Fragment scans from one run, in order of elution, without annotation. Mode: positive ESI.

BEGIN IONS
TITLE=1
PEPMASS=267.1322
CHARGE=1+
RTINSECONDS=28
120.0809 405
139.0507 49
177.0550 144
207.0986 47
267.1317 999
END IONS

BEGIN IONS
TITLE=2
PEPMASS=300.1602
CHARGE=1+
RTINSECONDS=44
70.0653 68
78.0907 149
111.0519 60
124.8909 70
300.1600 999
END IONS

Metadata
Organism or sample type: Homo sapiens
Mass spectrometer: Q Exactive
Material: skin swab
Data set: Pharm vs Control Skin study
